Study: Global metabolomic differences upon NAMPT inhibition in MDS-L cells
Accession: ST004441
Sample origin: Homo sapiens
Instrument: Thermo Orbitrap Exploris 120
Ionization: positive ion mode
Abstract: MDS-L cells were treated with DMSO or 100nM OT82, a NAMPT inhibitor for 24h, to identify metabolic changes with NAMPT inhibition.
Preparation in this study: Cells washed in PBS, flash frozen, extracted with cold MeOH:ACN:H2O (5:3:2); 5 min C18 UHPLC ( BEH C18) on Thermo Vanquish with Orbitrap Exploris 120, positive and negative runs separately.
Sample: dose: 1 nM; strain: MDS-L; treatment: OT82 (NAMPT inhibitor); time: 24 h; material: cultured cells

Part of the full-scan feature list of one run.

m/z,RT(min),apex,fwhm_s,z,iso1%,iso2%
710.365,1.74,5.3e5,1,-,-,-
239.149,1.75,1.8e6,1,1,11,-
261.131,1.75,1.6e6,1,1,11,-
205.097,1.76,4.9e6,1,1,13,-
188.071,1.76,4.1e6,1,1,12,-
154.990,1.76,5.4e5,52,-,-,-
283.175,1.76,9.6e5,1,-,-,-
300.202,1.77,1.1e6,1,-,-,-
305.157,1.77,8.9e5,1,1,12,-
344.228,1.77,1.3e6,1,1,14,-
130.159,1.77,8.4e5,4,-,-,-
227.175,1.77,6.0e5,1,1,12,-
349.183,1.77,5.2e5,1,-,-,-
388.254,1.78,1.3e6,1,1,18,-
714.727,1.78,1.1e6,1,-,-,-
779.611,1.78,1.1e6,1,-,-,-
779.428,1.78,9.5e5,1,-,-,-
714.643,1.78,8.9e5,1,-,-,-
779.520,1.78,8.6e5,1,-,-,-
714.560,1.78,8.0e5,1,3,97,-
857.571,1.78,6.5e5,1,-,-,-
659.826,1.78,5.3e5,1,-,-,-
857.270,1.78,5.2e5,1,-,-,-
857.471,1.78,5.2e5,1,-,-,-
779.702,1.79,8.3e5,1,-,-,-
432.280,1.79,8.1e5,1,-,-,-
714.477,1.79,6.2e5,1,3,146,-
857.371,1.79,5.5e5,1,-,-,-
779.793,1.79,5.4e5,1,-,-,-
476.307,1.79,5.9e5,1,-,-,-
288.069,1.80,1.7e6,1,-,-,-
100.510,1.80,1.4e6,68,-,-,-
241.204,1.80,4.2e6,1,2,32,-
215.125,1.81,6.9e5,2,-,-,-
210.110,1.82,1.1e6,1,-,-,-
170.118,1.82,6.5e5,1,-,-,-
180.065,1.82,1.6e6,2,-,-,-
171.099,1.83,8.7e5,2,-,-,-
102.034,1.83,7.0e5,13,-,-,-
213.142,1.83,5.4e5,2,-,-,-
98.512,1.84,7.2e6,75,-,-,-
342.264,1.84,4.0e6,1,1,20,-
99.512,1.84,3.6e6,67,-,-,-
111.117,1.84,7.0e5,1,-,-,-
111.519,1.84,7.2e5,10,-,-,-
255.120,1.84,5.5e5,2,-,-,-
98.014,1.85,5.3e5,18,-,-,-
353.117,1.87,8.5e6,2,1,18,4
309.127,1.87,9.6e5,2,1,15,-
273.167,1.88,7.6e5,2,-,-,-
403.233,1.88,3.0e6,18,1,21,-
127.112,1.88,1.5e6,2,1,8,-
145.122,1.88,6.0e5,2,-,-,-
325.228,1.89,9.2e5,1,1,21,-
269.136,1.89,5.7e5,2,1,16,-
246.243,1.89,1.7e6,1,1,13,-
115.075,1.89,1.2e6,2,1,7,-
202.217,1.89,6.5e5,1,-,-,-
115.964,1.89,7.4e5,11,-,-,-
113.964,1.90,1.6e6,17,-,-,-
339.142,1.90,1.3e6,2,1,17,-
156.991,1.90,8.1e5,11,-,-,-
114.073,1.90,5.2e5,8,-,-,-
111.522,1.91,1.2e6,13,1,14,6
109.101,1.93,2.3e6,2,1,7,-
185.115,1.93,2.3e6,2,1,8,-
113.017,1.93,6.9e5,12,-,-,-
111.020,1.93,1.2e7,13,-,-,-
184.986,1.93,9.7e5,14,-,-,-
163.133,1.93,6.3e5,2,-,-,-
109.522,1.93,5.4e5,13,-,-,-
89.507,1.94,3.9e6,75,-,-,-
141.959,1.94,5.5e5,29,-,-,-
251.162,1.94,5.3e5,1,1,17,-
90.507,1.94,1.3e6,15,-,-,-
112.018,1.95,4.7e6,13,-,-,-
425.215,1.95,1.0e6,20,1,22,-
183.078,1.95,2.1e6,2,1,6,-
154.990,1.95,1.9e6,21,-,-,-
139.988,1.95,6.6e5,12,-,-,-
223.988,1.95,5.4e5,20,-,-,-
274.274,1.96,6.5e6,2,1,17,-
230.248,1.96,3.0e6,2,1,15,-
367.132,1.96,5.6e5,2,1,18,-
290.269,1.96,1.3e6,2,1,18,-
335.106,1.97,1.0e7,2,1,16,4
110.020,1.97,9.1e6,21,-,-,-
160.043,1.97,6.6e6,2,1,7,4
176.071,1.97,4.5e6,2,1,11,-
357.088,1.97,4.0e6,2,1,18,4
131.534,1.97,1.1e6,12,-,-,-
288.253,1.97,1.1e6,1,-,-,-
186.222,1.97,1.0e6,2,1,13,-
110.522,1.97,8.6e5,19,-,-,-
215.530,1.97,8.5e5,2,2,21,-
236.043,1.97,8.4e5,2,2,20,-
216.530,1.97,5.6e5,2,-,-,-
272.258,1.97,9.6e5,1,1,19,-
266.173,1.98,1.7e6,2,1,12,-
367.173,1.98,1.4e6,2,1,17,-
